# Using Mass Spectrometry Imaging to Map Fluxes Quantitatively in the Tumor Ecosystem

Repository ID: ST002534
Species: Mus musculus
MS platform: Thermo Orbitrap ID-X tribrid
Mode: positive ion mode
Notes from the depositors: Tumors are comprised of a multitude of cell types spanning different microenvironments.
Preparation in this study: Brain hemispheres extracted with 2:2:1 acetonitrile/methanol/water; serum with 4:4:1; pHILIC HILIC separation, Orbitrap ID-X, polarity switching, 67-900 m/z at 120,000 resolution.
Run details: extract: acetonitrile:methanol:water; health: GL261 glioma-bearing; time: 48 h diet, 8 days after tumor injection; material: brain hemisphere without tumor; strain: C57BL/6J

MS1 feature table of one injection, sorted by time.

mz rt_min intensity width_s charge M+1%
401.250 4.35 4.4e3 12 - -
96.044 4.35 4.0e3 10 - -
213.073 4.35 4.0e3 10 - -
117.032 4.35 3.8e3 13 - -
113.071 4.35 3.8e3 8 - -
207.097 4.35 3.7e3 15 - -
163.133 4.35 3.4e3 33 - -
103.131 4.35 3.0e3 12 - -
837.547 4.35 2.8e3 19 - -
383.217 4.35 2.6e3 37 - -
152.082 4.35 2.4e3 58 - -
736.576 4.35 2.3e3 15 - -
109.101 4.35 2.0e3 12 - -
133.029 4.38 1.1e4 13 - -
90.091 4.38 1.0e4 10 - -
228.269 4.38 8.2e3 27 - -
295.129 4.38 4.6e3 10 - -
203.139 4.38 4.4e3 19 - -
151.096 4.38 4.1e3 10 - -
231.047 4.38 2.2e3 17 - -
248.145 4.41 2.8e4 12 - -
388.129 4.41 8.9e3 12 - -
183.043 4.41 8.1e3 8 - -
87.026 4.41 6.9e3 10 - -
80.045 4.41 6.1e3 12 - -
220.081 4.41 3.8e3 17 - -
97.076 4.41 3.8e3 17 - -
764.522 4.41 3.1e3 38 - -
290.269 4.41 2.8e3 56 - -
100.051 4.41 2.7e3 13 - -
75.055 4.41 2.6e3 40 - -
261.121 4.41 2.4e3 13 - -
128.107 4.41 2.1e3 21 - -
123.964 4.45 1.2e4 13 - -
176.128 4.45 9.0e3 12 - -
123.100 4.45 7.2e3 23 - -
119.016 4.45 5.3e3 8 - -
151.056 4.45 4.9e3 12 - -
192.050 4.45 4.5e3 23 - -
211.980 4.45 3.7e3 8 - -
652.570 4.45 3.0e3 21 - -
115.050 4.45 2.4e3 13 - -
104.052 4.48 3.9e4 12 - -
102.055 4.48 3.1e4 12 - -
171.110 4.48 1.9e4 19 - -
253.082 4.48 1.9e4 12 - -
151.057 4.48 1.1e4 10 - -
132.077 4.48 6.8e3 8 - -
222.097 4.48 6.7e3 19 - -
87.044 4.48 5.9e3 19 - -
90.055 4.48 5.5e3 10 - -
107.060 4.48 5.1e3 15 - -
177.087 4.48 5.1e3 13 - -
228.036 4.48 4.8e3 10 - -
189.123 4.48 4.5e3 23 - -
151.096 4.48 4.3e3 8 - -
765.228 4.48 4.3e3 10 1 58
361.146 4.48 3.7e3 8 - -
124.087 4.48 3.3e3 63 - -
129.102 4.48 3.0e3 21 - -
281.113 4.48 2.3e3 19 - -
106.040 4.48 2.2e3 8 - -
112.049 4.51 3.9e4 8 - -
224.113 4.51 2.2e4 13 - -
102.127 4.51 1.6e4 19 - -
203.103 4.51 1.4e4 13 - -
617.180 4.51 8.9e3 46 - -
144.066 4.51 6.7e3 17 - -
246.095 4.51 6.3e3 12 - -
150.053 4.51 5.9e3 12 - -
435.209 4.51 3.9e3 12 - -
488.358 4.51 2.7e3 40 - -
243.134 4.51 2.4e3 10 - -
138.091 4.54 2.2e4 42 - -
204.087 4.54 2.0e4 31 - -
254.080 4.54 9.1e3 12 - -
186.076 4.54 9.1e3 13 - -
189.072 4.54 8.7e3 15 - -
146.059 4.54 7.6e3 15 - -
80.045 4.54 5.1e3 8 - -
199.180 4.54 5.0e3 12 - -
176.092 4.54 4.1e3 21 - -
769.557 4.54 4.0e3 21 - -
105.954 4.54 3.6e3 23 - -
494.005 4.54 3.0e3 15 - -
105.040 4.54 2.7e3 25 - -
236.070 4.54 2.4e3 10 - -
290.248 4.54 2.3e3 10 - -
192.138 4.54 2.3e3 38 - -
146.027 4.54 2.1e3 13 - -
371.315 4.54 2.0e3 23 - -
166.086 4.57 1.3e4 10 - -
86.060 4.57 1.2e4 21 - -
95.024 4.57 1.1e4 8 - -
205.093 4.57 9.5e3 15 - -
133.063 4.57 8.0e3 8 - -
144.080 4.57 7.9e3 8 - -
116.071 4.57 7.8e3 8 - -
90.055 4.57 6.9e3 19 - -
115.050 4.57 6.8e3 15 - -
113.047 4.57 5.9e3 15 - -
105.074 4.57 5.2e3 32 - -
423.183 4.57 4.6e3 48 - -
82.048 4.57 4.3e3 21 - -
159.113 4.57 3.6e3 35 - -
112.087 4.57 3.2e3 23 - -
270.144 4.57 2.5e3 19 - -
137.065 4.57 2.3e3 17 - -
195.123 4.61 5.7e3 13 - -
512.173 4.61 3.9e3 8 - -
134.081 4.61 3.7e3 13 - -
108.068 4.61 3.7e3 17 - -
252.109 4.61 3.6e3 31 - -
239.135 4.61 3.4e3 44 - -
158.081 4.61 2.2e3 58 - -
244.089 4.64 5.2e4 12 1 8
245.161 4.64 3.1e4 13 1 10
244.129 4.64 1.6e4 13 - -
121.086 4.64 1.3e4 42 - -
90.021 4.64 6.1e3 27 - -
282.049 4.64 6.0e3 12 - -
118.064 4.64 5.9e3 13 - -
151.096 4.64 4.7e3 13 - -
80.024 4.64 4.4e3 29 - -
430.157 4.64 4.1e3 12 - -
332.186 4.64 3.9e3 12 - -
127.087 4.64 3.6e3 48 - -
448.026 4.64 3.3e3 12 - -
145.979 4.64 2.9e3 38 - -
103.131 4.64 2.9e3 17 - -
198.149 4.64 2.9e3 23 - -
426.043 4.64 2.6e3 10 - -
139.095 4.64 2.4e3 12 - -
214.253 4.64 2.4e3 27 - -
118.065 4.67 4.2e4 15 - -
146.060 4.67 4.1e4 13 - -
144.081 4.67 2.6e4 10 - -
95.024 4.67 2.2e4 10 - -
455.181 4.67 2.2e4 12 1 20
113.048 4.67 1.3e4 10 - -
132.056 4.67 1.2e4 33 - -
170.060 4.67 1.2e4 10 - -
94.040 4.67 1.1e4 8 - -
93.045 4.67 9.4e3 10 - -
310.176 4.67 6.5e3 15 - -
91.054 4.67 6.3e3 19 - -
129.102 4.67 6.2e3 12 - -
126.091 4.67 4.8e3 35 - -
152.070 4.67 4.7e3 17 - -
168.065 4.67 4.3e3 40 - -
470.937 4.67 4.3e3 38 - -
138.066 4.67 3.9e3 17 - -
130.065 4.67 3.6e3 12 - -
135.066 4.67 2.8e3 17 - -
142.065 4.67 2.4e3 8 - -
258.145 4.67 2.3e3 21 - -
191.091 4.67 2.1e3 31 - -
121.966 4.70 3.9e4 25 - -
173.478 4.70 2.0e4 15 - -
159.092 4.70 1.3e4 13 - -
89.060 4.70 1.1e4 17 - -
158.154 4.70 1.1e4 37 - -
95.060 4.70 9.6e3 31 - -
132.081 4.70 8.5e3 12 - -
103.955 4.70 8.3e3 13 - -
130.050 4.70 8.1e3 8 - -
290.160 4.70 5.0e3 15 - -
110.071 4.70 4.9e3 19 - -
205.118 4.70 4.9e3 10 - -
391.961 4.70 4.8e3 33 1 40
789.620 4.70 4.3e3 34 - -
74.060 4.70 3.7e3 54 - -
117.057 4.70 3.3e3 10 - -
203.183 4.70 2.7e3 50 - -
113.060 4.70 2.5e3 52 - -
113.034 4.70 2.4e3 19 - -
663.453 4.70 2.3e3 13 - -
259.117 4.70 2.1e3 27 - -
532.384 4.70 2.1e3 31 - -
378.133 4.73 1.9e4 12 1 15
114.091 4.73 1.4e4 17 - -
172.116 4.73 9.6e3 27 - -
80.045 4.73 8.1e3 31 - -
176.971 4.73 6.9e3 35 - -
198.124 4.73 5.1e3 17 - -
134.081 4.73 4.6e3 17 - -
124.039 4.73 3.4e3 29 - -
162.008 4.73 2.8e3 21 - -
183.101 4.73 2.3e3 52 - -
101.071 4.73 2.3e3 15 - -
338.342 4.73 2.3e3 46 - -
123.055 4.77 3.6e4 56 - -
152.057 4.77 1.7e4 14 - -
218.102 4.77 1.4e4 12 - -
469.938 4.77 1.2e4 38 - -
240.084 4.77 1.0e4 10 - -
145.134 4.77 9.6e3 47 - -
103.075 4.77 9.3e3 27 - -
100.076 4.77 9.3e3 17 - -
133.063 4.77 8.9e3 29 - -
88.076 4.77 7.2e3 31 - -
126.055 4.77 5.8e3 17 - -
111.055 4.77 5.7e3 17 - -
548.915 4.77 2.8e3 10 - -
217.107 4.77 2.8e3 29 - -
234.108 4.77 2.8e3 13 - -
161.092 4.77 2.7e3 15 - -
115.070 4.77 2.7e3 42 - -
573.912 4.77 2.6e3 31 - -
299.110 4.77 2.1e3 25 - -
141.066 4.77 2.0e3 42 - -
93.040 4.80 3.0e4 59 - -
244.079 4.80 2.0e4 27 - -
457.112 4.80 1.7e4 12 1 20
178.107 4.80 1.7e4 12 - -
103.956 4.80 9.5e3 14 - -
213.073 4.80 8.7e3 21 - -
83.060 4.80 8.6e3 37 - -
148.097 4.80 8.1e3 12 - -
365.128 4.80 5.5e3 17 - -
451.927 4.80 5.5e3 23 - -
171.149 4.80 5.3e3 29 - -
148.060 4.80 5.1e3 12 - -
189.123 4.80 5.1e3 15 - -
194.117 4.80 4.9e3 40 - -
164.092 4.80 4.4e3 14 - -
84.044 4.80 4.3e3 23 - -
98.060 4.80 3.5e3 12 - -
310.114 4.80 3.4e3 10 - -
261.121 4.80 3.4e3 14 - -
468.941 4.80 3.4e3 25 - -
529.905 4.80 3.1e3 23 - -
444.332 4.80 3.1e3 35 - -
166.107 4.80 3.1e3 15 - -
120.081 4.80 2.8e3 21 - -
93.045 4.83 1.0e4 14 - -
130.050 4.83 6.7e3 12 - -
82.048 4.83 4.7e3 14 - -
243.109 4.83 4.1e3 17 - -
168.077 4.83 2.0e3 17 - -
84.081 4.86 1.1e4 8 - -
160.096 4.86 7.7e3 10 - -
163.071 4.86 7.0e3 12 - -
257.074 4.86 6.5e3 12 - -
400.887 4.86 2.9e3 14 - -
228.123 4.86 2.3e3 14 - -
807.573 4.86 2.0e3 14 - -
102.127 4.90 1.8e4 8 - -
166.070 4.90 7.3e3 10 - -
100.076 4.90 7.1e3 12 - -
366.133 4.90 5.2e3 12 - -
196.064 4.90 5.1e3 12 - -
356.218 4.90 4.3e3 10 - -
203.136 4.90 3.7e3 10 - -
215.094 4.90 2.1e3 23 - -
81.044 4.93 4.6e4 35 1 10
203.139 4.93 3.4e4 23 - -
367.143 4.93 1.6e4 12 - -
123.080 4.93 6.2e3 10 - -
90.021 4.93 5.8e3 29 - -
126.055 4.93 4.6e3 25 - -
189.087 4.93 4.6e3 50 - -
474.003 4.93 4.2e3 8 - -
109.076 4.93 3.8e3 27 - -
100.112 4.93 3.7e3 23 - -
551.980 4.93 3.5e3 12 - -
75.010 4.93 3.3e3 8 - -
119.084 4.93 3.2e3 37 - -
357.009 4.93 2.9e3 8 - -
126.066 4.93 2.9e3 8 - -
244.190 4.93 2.4e3 38 - -
70.064 4.96 1.7e4 8 - -
147.984 4.96 6.1e3 29 - -
108.068 4.96 4.9e3 19 - -
386.113 4.96 3.7e3 8 - -
246.079 4.96 3.2e3 14 - -
279.101 4.96 2.8e3 14 - -
176.128 4.96 2.4e3 10 - -
136.062 4.99 3.9e4 56 1 9
160.097 4.99 2.8e4 12 - -
117.067 4.99 5.7e3 8 - -
195.088 4.99 2.9e3 56 - -
104.107 4.99 2.4e3 19 - -
131.162 4.99 2.0e3 50 - -
786.164 5.02 3.3e4 11 1 37
163.054 5.02 1.3e4 11 - -
240.109 5.02 8.5e3 13 - -
808.146 5.02 6.6e3 10 - -
170.117 5.02 4.6e3 17 - -
215.139 5.02 3.7e3 19 - -
403.233 5.02 3.3e3 60 - -
460.854 5.02 2.6e3 25 - -
198.953 5.02 2.0e3 17 - -
116.067 5.06 2.9e4 13 - -
194.048 5.06 1.2e4 8 - -
116.065 5.06 1.1e4 11 - -
327.158 5.06 1.0e4 11 - -
145.134 5.06 1.0e4 19 - -
103.956 5.06 9.8e3 11 - -
202.228 5.06 8.4e3 35 - -
176.971 5.06 7.7e3 15 - -
247.129 5.06 7.4e3 13 - -
221.017 5.06 6.6e3 11 - -
382.877 5.06 5.1e3 17 - -
160.035 5.06 4.8e3 8 - -
359.102 5.06 4.0e3 10 - -
110.071 5.06 3.8e3 11 - -
124.039 5.06 3.3e3 25 - -
169.086 5.06 3.1e3 54 - -
155.081 5.06 2.1e3 31 - -
80.049 5.09 4.4e4 80 - -
98.984 5.09 2.5e4 8 - -
123.964 5.09 2.4e4 40 - -
88.112 5.09 2.2e4 69 - -
95.013 5.09 2.2e4 8 - -
114.091 5.09 1.6e4 23 - -
219.019 5.09 1.5e4 10 - -
117.068 5.09 1.3e4 8 - -
93.045 5.09 9.4e3 13 - -
103.075 5.09 9.4e3 21 - -
123.080 5.09 8.3e3 15 - -
231.134 5.09 8.3e3 11 - -
199.180 5.09 6.0e3 38 - -
125.071 5.09 5.0e3 17 - -
141.999 5.09 4.1e3 10 - -
131.081 5.09 3.9e3 11 - -
204.142 5.09 3.7e3 21 - -
348.070 5.09 3.4e3 27 - -
354.202 5.09 3.0e3 10 - -
198.112 5.09 2.3e3 21 - -
94.053 5.09 2.3e3 21 - -
130.159 5.12 2.0e4 25 - -
146.080 5.12 2.0e4 13 - -
198.089 5.12 1.8e4 21 - -
172.116 5.12 1.2e4 15 - -
357.129 5.12 1.1e4 11 - -
362.121 5.12 1.0e4 8 - -
132.056 5.12 9.3e3 13 - -
84.044 5.12 8.1e3 10 - -
151.096 5.12 6.9e3 8 - -
131.118 5.12 6.7e3 21 - -
147.984 5.12 6.3e3 10 - -
118.123 5.12 5.5e3 23 - -
80.024 5.12 5.5e3 15 - -
347.017 5.12 5.4e3 11 - -
450.991 5.12 4.5e3 8 - -
588.110 5.12 4.4e3 8 - -
193.082 5.12 4.2e3 11 - -
130.966 5.12 3.6e3 21 - -
270.119 5.12 3.4e3 15 - -
154.123 5.12 3.0e3 61 - -
139.086 5.12 3.0e3 13 - -
106.048 5.12 2.7e3 21 - -
149.060 5.12 2.6e3 23 - -
97.040 5.12 2.6e3 29 - -
270.148 5.12 2.5e3 15 - -
190.067 5.12 2.5e3 35 - -
124.076 5.12 2.5e3 25 - -
140.082 5.12 2.1e3 33 - -
264.048 5.15 4.1e4 11 1 14
269.040 5.15 4.0e4 11 - -
224.055 5.15 3.2e4 11 1 13
190.144 5.15 1.9e4 8 1 13
291.022 5.15 7.4e3 10 - -
325.035 5.15 5.8e3 8 - -
242.062 5.15 5.1e3 11 - -
146.092 5.15 5.0e3 8 - -
128.070 5.15 4.9e3 10 - -
192.087 5.15 3.8e3 13 - -
234.108 5.15 3.7e3 10 - -
306.075 5.15 3.5e3 8 - -
110.060 5.15 3.3e3 52 - -
242.284 5.15 2.6e3 29 - -
176.092 5.15 2.6e3 17 - -
147.113 5.15 2.5e3 23 - -
275.135 5.18 1.5e4 11 - -
153.041 5.18 1.4e4 8 - -
202.228 5.18 9.6e3 13 - -
152.071 5.18 7.1e3 23 - -
74.096 5.18 6.7e3 23 - -
258.109 5.18 4.8e3 10 - -
222.997 5.18 4.6e3 10 - -
151.061 5.18 4.0e3 33 - -
250.941 5.18 2.7e3 19 - -
212.897 5.18 2.1e3 23 - -
130.159 5.22 1.8e4 15 - -
114.091 5.22 1.3e4 15 - -
133.061 5.22 1.2e4 8 - -
201.016 5.22 1.1e4 10 - -
322.055 5.22 1.1e4 10 - -
279.119 5.22 1.1e4 13 - -
153.054 5.22 1.0e4 8 - -
344.091 5.22 9.8e3 11 - -
133.063 5.22 6.8e3 24 - -
189.122 5.22 6.8e3 11 - -
109.076 5.22 4.6e3 8 - -
135.030 5.22 4.2e3 8 - -
214.099 5.22 4.0e3 48 - -
365.207 5.22 4.0e3 8 - -
97.076 5.22 3.9e3 19 - -
